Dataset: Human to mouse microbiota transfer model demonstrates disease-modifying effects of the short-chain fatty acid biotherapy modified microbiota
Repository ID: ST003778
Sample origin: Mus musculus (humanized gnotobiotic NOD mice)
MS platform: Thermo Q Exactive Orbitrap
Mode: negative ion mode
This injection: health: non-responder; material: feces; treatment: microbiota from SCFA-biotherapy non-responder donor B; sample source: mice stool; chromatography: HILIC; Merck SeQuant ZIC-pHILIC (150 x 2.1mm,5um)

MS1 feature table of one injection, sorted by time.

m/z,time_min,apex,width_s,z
396.1962,7.55,5.8e5,5,-
91.0219,7.55,5.1e5,8,-
305.0670,7.55,4.9e5,6,-
410.2883,7.55,4.8e5,9,-
580.3250,7.55,4.6e5,7,-
123.9019,7.57,2.0e6,12,-
487.3051,7.57,1.4e6,10,-
125.8997,7.57,1.4e6,6,-
527.3448,7.57,6.7e5,5,-
556.3243,7.58,1.3e6,4,-
345.1340,7.58,1.3e6,6,-
274.0027,7.58,1.2e6,4,-
289.0386,7.60,3.1e6,9,-
194.0783,7.60,2.7e6,7,-
297.0605,7.60,2.3e6,8,-
371.0970,7.60,2.0e6,8,-
259.1300,7.60,1.9e6,8,-
365.1353,7.60,1.8e6,9,-
109.0294,7.60,1.7e6,7,-
351.0386,7.60,1.2e6,5,-
228.1322,7.61,3.0e6,10,-
227.1038,7.61,3.0e6,8,-
250.0720,7.61,2.8e6,9,-
167.0348,7.61,2.7e6,8,-
244.0825,7.61,2.7e6,10,-
233.0926,7.61,2.6e6,6,-
175.0609,7.61,2.4e6,11,-
290.1035,7.61,2.2e6,8,-
299.1273,7.61,2.0e6,8,-
354.1182,7.61,2.0e6,19,-
302.1721,7.61,2.0e6,9,-
223.1086,7.61,2.0e6,9,-
385.1135,7.61,1.9e6,11,-
280.1190,7.61,1.9e6,10,-
157.0505,7.61,1.9e6,8,-
261.0875,7.61,1.9e6,11,-
301.0920,7.61,1.7e6,10,-
363.1789,7.61,1.7e6,8,-
281.1140,7.61,1.6e6,9,-
183.0660,7.61,1.6e6,12,-
467.1183,7.61,1.6e6,5,-
235.0611,7.61,1.5e6,8,-
413.0851,7.61,1.4e6,9,-
420.1291,7.61,1.2e6,8,-
216.0778,7.61,1.2e6,8,-
349.0922,7.61,1.1e6,11,-
248.0568,7.63,3.1e6,5,-
278.1031,7.63,3.0e6,6,-
222.0768,7.63,3.0e6,6,-
399.1920,7.63,2.9e6,4,-
141.0192,7.63,2.8e6,9,-
327.2173,7.63,2.8e6,4,-
340.1394,7.63,2.6e6,9,-
281.0665,7.63,2.5e6,10,-
364.1038,7.63,2.5e6,7,-
357.1181,7.63,2.4e6,5,-
376.1036,7.63,2.3e6,8,-
137.0243,7.63,2.3e6,7,-
396.1285,7.63,2.3e6,7,-
265.1444,7.63,2.3e6,5,-
212.0925,7.63,2.3e6,6,-
320.1345,7.63,2.2e6,9,-
361.0923,7.63,2.2e6,8,-
379.1019,7.63,2.2e6,8,-
235.0819,7.63,2.1e6,9,-
541.1712,7.63,2.1e6,10,-
363.1083,7.63,2.0e6,6,-
338.1244,7.63,2.0e6,8,-
289.1655,7.63,2.0e6,7,-
309.0972,7.63,1.9e6,6,-
350.1237,7.63,1.9e6,7,-
153.0557,7.63,1.9e6,7,-
328.1028,7.63,1.9e6,12,-
347.1137,7.63,1.8e6,7,-
154.0623,7.63,1.8e6,7,-
192.0667,7.63,1.8e6,6,-
322.1296,7.63,1.7e6,5,-
242.0663,7.63,1.7e6,12,-
365.0863,7.63,1.7e6,7,-
87.0086,7.63,1.7e6,12,-
279.1350,7.63,1.7e6,8,-
350.1721,7.63,1.6e6,9,-
521.1271,7.63,1.6e6,10,-
154.0509,7.63,1.5e6,8,-
266.1033,7.63,1.5e6,8,-
339.1555,7.63,1.5e6,9,-
143.0713,7.63,1.4e6,10,-
171.0660,7.63,1.3e6,10,-
429.2000,7.63,1.1e6,8,-
204.0913,7.64,3.0e6,5,-
359.2073,7.64,3.0e6,6,-
380.1344,7.64,3.0e6,6,-
306.0977,7.64,3.0e6,8,-
389.1919,7.64,2.9e6,9,-
327.0991,7.64,2.8e6,7,-
353.0874,7.64,2.8e6,8,-
255.0873,7.64,2.8e6,7,-
213.0768,7.64,2.8e6,9,-
240.0876,7.64,2.8e6,12,-
238.0717,7.64,2.8e6,11,-
349.1399,7.64,2.7e6,5,-
243.0887,7.64,2.7e6,9,-
165.0668,7.64,2.6e6,5,-
441.1453,7.64,2.6e6,5,-
389.1243,7.64,2.5e6,7,-
210.1260,7.64,2.5e6,7,-
581.2782,7.64,2.5e6,5,-
266.0670,7.64,2.4e6,7,-
367.2121,7.64,2.3e6,12,-
280.0825,7.64,2.3e6,6,-
297.0978,7.64,2.3e6,8,-
236.0564,7.64,2.3e6,8,-
621.2666,7.64,2.2e6,5,-
427.2324,7.64,2.2e6,6,-
155.0348,7.64,2.2e6,12,-
296.1135,7.64,2.2e6,9,-
393.1660,7.64,2.1e6,8,-
413.1710,7.64,2.1e6,6,-
304.0837,7.64,2.1e6,5,-
186.0626,7.64,2.1e6,11,-
319.1293,7.64,2.0e6,7,-
115.0399,7.64,2.0e6,8,-
237.0778,7.64,2.0e6,9,-
368.1342,7.64,2.0e6,6,-
300.1081,7.64,2.0e6,7,-
393.1927,7.64,2.0e6,7,-
203.0832,7.64,2.0e6,6,-
340.1037,7.64,1.9e6,11,-
316.1872,7.64,1.9e6,6,-
448.2367,7.64,1.9e6,5,-
348.1083,7.64,1.9e6,7,-
263.0704,7.64,1.8e6,5,-
397.1123,7.64,1.8e6,7,-
360.1082,7.64,1.8e6,15,-
183.0773,7.64,1.8e6,8,-
241.1177,7.64,1.7e6,8,-
320.1138,7.64,1.7e6,6,-
207.0667,7.64,1.7e6,9,-
162.0560,7.64,1.7e6,4,-
219.0871,7.64,1.7e6,5,-
247.0822,7.64,1.7e6,16,-
222.5931,7.64,1.7e6,5,-
379.2488,7.64,1.6e6,5,-
421.2592,7.64,1.6e6,10,-
315.1425,7.64,1.6e6,8,-
326.1245,7.64,1.6e6,6,-
361.1615,7.64,1.5e6,7,-
128.0174,7.64,1.4e6,6,-
226.1085,7.64,1.4e6,6,-
265.0714,7.64,1.4e6,10,-
338.0895,7.64,1.4e6,6,-
89.0243,7.64,1.4e6,7,-
230.1033,7.64,1.4e6,12,-
225.1132,7.64,1.3e6,6,-
349.0226,7.66,3.0e6,8,-
305.0876,7.66,3.0e6,33,-
256.0824,7.66,3.0e6,10,-
350.0878,7.66,3.0e6,20,-
169.0505,7.66,3.0e6,11,-
367.1025,7.66,2.8e6,9,-
159.0297,7.66,2.7e6,10,-
210.0405,7.66,2.5e6,8,-
322.0926,7.66,2.5e6,8,-
235.1178,7.66,2.5e6,5,-
547.2764,7.66,2.2e6,8,-
352.1037,7.66,2.1e6,7,-
182.0458,7.66,2.1e6,9,-
123.0450,7.66,2.0e6,9,-
234.1092,7.66,2.0e6,10,-
189.0768,7.66,2.0e6,8,-
383.0978,7.66,2.0e6,7,-
263.1290,7.66,1.9e6,7,-
373.1125,7.66,1.9e6,6,-
209.0819,7.66,1.9e6,9,-
317.0871,7.66,1.9e6,9,-
204.0331,7.66,1.9e6,10,-
432.2425,7.66,1.9e6,7,-
293.0670,7.66,1.9e6,9,-
94.0297,7.66,1.8e6,7,-
275.0780,7.66,1.8e6,27,-
191.0563,7.66,1.8e6,5,-
284.0775,7.66,1.8e6,11,-
91.0551,7.66,1.7e6,7,-
208.0614,7.66,1.7e6,12,-
381.2279,7.66,1.7e6,9,-
380.1825,7.66,1.6e6,8,-
533.2606,7.66,1.6e6,8,-
467.1931,7.66,1.6e6,8,-
309.0616,7.66,1.6e6,11,-
266.1268,7.66,1.5e6,9,-
477.1973,7.66,1.5e6,9,-
243.0511,7.66,1.4e6,12,-
147.0297,7.66,1.3e6,10,-
329.0865,7.66,1.3e6,12,-
367.2484,7.66,1.2e6,6,-
201.0404,7.67,2.8e6,12,-
299.0766,7.67,2.6e6,9,-
213.0404,7.67,2.5e6,10,-
215.0480,7.67,2.3e6,7,-
222.0889,7.67,2.2e6,19,-
